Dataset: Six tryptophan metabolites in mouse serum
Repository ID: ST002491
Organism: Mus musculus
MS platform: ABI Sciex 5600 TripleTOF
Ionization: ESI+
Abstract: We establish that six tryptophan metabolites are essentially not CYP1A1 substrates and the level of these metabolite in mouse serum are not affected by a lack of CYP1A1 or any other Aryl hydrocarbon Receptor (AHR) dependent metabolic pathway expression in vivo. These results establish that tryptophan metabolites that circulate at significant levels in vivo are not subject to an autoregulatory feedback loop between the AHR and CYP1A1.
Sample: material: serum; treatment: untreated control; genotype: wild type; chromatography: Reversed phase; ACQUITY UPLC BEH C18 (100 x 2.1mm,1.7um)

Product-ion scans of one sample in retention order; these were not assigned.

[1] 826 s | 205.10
Abundant:
123.0812
Less abundant:
79.0574, 119.0810, 131.0848, 149.0222
Low abundance:
55.0562, 67.0499, 145.1048

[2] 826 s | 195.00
Abundant:
77.0394, 93.0309, 95.0497, 121.0295, 149.0547, 167.0710
Less abundant:
51.0236, 65.0367, 67.0578, 79.0578, 81.0729, 89.0543, 123.0817, 149.0650, 153.1251, 163.0704
Low abundance:
50.0141, 149.0741

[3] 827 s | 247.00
Abundant:
131.0864, 165.0813, 165.0936, 187.0631
Less abundant:
57.0698

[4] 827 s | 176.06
Abundant:
92.9011

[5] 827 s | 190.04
Abundant:
62.9299, 91.0560, 103.9578, 148.9016

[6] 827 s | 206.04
Abundant:
123.0764, 123.0834, 124.0893

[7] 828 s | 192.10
Abundant:
63.9265, 101.0575, 105.0665
Less abundant:
133.9592

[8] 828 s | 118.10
Abundant:
58.0650, 72.9370, 76.9325
Less abundant:
55.9343, 57.9355, 59.0724, 59.9275, 61.9265

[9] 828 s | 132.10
Abundant:
62.9283, 102.9507
Less abundant:
61.9251, 62.9770, 103.9542
Low abundance:
63.9237

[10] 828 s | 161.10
Abundant:
91.0552, 105.0683, 115.0531, 133.0611, 133.0687, 145.0785, 146.0774

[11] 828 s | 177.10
Abundant:
59.0499, 91.0522, 121.1007, 135.1143, 149.0244
Less abundant:
135.9236

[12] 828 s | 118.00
Abundant:
58.0650, 59.0725, 59.9285, 72.9358, 76.9341
Less abundant:
55.9349, 61.9265, 71.9280, 98.9578

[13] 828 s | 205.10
Abundant:
123.0793
Less abundant:
107.0882, 117.0684, 121.0336, 135.0733
Low abundance:
79.0495, 129.0665, 145.0972, 149.0273

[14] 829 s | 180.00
Abundant:
180.1103

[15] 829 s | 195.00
Abundant:
77.0380, 95.0471, 121.0273, 149.0585, 167.0722
Less abundant:
55.0155, 65.0402, 69.0690, 123.0772, 177.1196, 177.1562

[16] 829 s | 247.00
Abundant:
59.0515, 95.0817, 165.0939, 184.0800, 229.1056

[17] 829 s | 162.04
Abundant:
73.0268, 116.0716, 144.0668
Less abundant:
57.9344, 70.0670, 99.9683, 146.0951

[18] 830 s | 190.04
Abundant:
148.8979

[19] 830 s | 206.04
Abundant:
206.1619

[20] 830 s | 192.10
Abundant:
73.0303, 92.0593, 174.0911

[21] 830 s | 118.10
Abundant:
58.0642, 59.0725, 59.9290, 76.9311
Less abundant:
72.9359

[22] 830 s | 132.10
Abundant:
62.9283, 103.9550
Low abundance:
61.9270

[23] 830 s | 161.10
Abundant:
89.0366, 105.0711, 128.0564, 133.0650, 161.1040
Less abundant:
131.0862

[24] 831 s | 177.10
Abundant:
79.0530, 91.0517, 94.8964, 94.9068, 121.0636, 149.0202

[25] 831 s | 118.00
Abundant:
58.0643, 59.0712, 59.9301
Less abundant:
57.9342, 61.9292, 72.9359, 76.9322

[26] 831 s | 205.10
Abundant:
123.0784, 149.0182
Less abundant:
67.0507, 91.0524, 121.0978, 159.1159, 161.1324
Low abundance:
142.0787

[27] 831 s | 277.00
Abundant:
143.0875, 231.1654, 233.9951, 235.1679
Less abundant:
105.0650, 107.0858

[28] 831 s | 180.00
Abundant:
138.9632

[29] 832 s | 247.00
Abundant:
59.0553, 81.0719, 115.0755, 124.0899

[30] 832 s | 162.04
Abundant:
73.0291, 116.0730
Less abundant:
58.9430, 98.9636, 127.9734, 131.0697

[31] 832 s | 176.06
Abundant:
176.1153, 176.1427

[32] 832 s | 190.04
Abundant:
132.9021

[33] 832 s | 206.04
Abundant:
115.0745, 123.0774, 124.0839

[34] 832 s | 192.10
Abundant:
56.0575

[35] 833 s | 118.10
Abundant:
58.0656, 59.0737, 76.9316
Less abundant:
57.9378, 59.9300, 61.9260, 72.9397
Low abundance:
55.9340

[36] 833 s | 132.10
Abundant:
62.9301, 90.9038
Less abundant:
73.9376, 103.9558, 117.0681

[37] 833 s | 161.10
Abundant:
65.0380, 133.0958, 161.0993

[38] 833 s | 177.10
Abundant:
65.0386, 79.0535, 91.0515, 93.0722, 94.9024, 135.9184, 135.9321, 149.0237

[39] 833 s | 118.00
Abundant:
58.0649, 59.0718, 61.9278, 76.9323
Less abundant:
56.0486, 57.9325, 59.9268, 72.9355, 89.9370

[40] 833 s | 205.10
Abundant:
123.0793
Less abundant:
77.0392, 91.0555, 105.0710, 119.0816, 127.0561, 130.0818, 135.1105, 145.1034
Low abundance:
117.0727, 121.0641
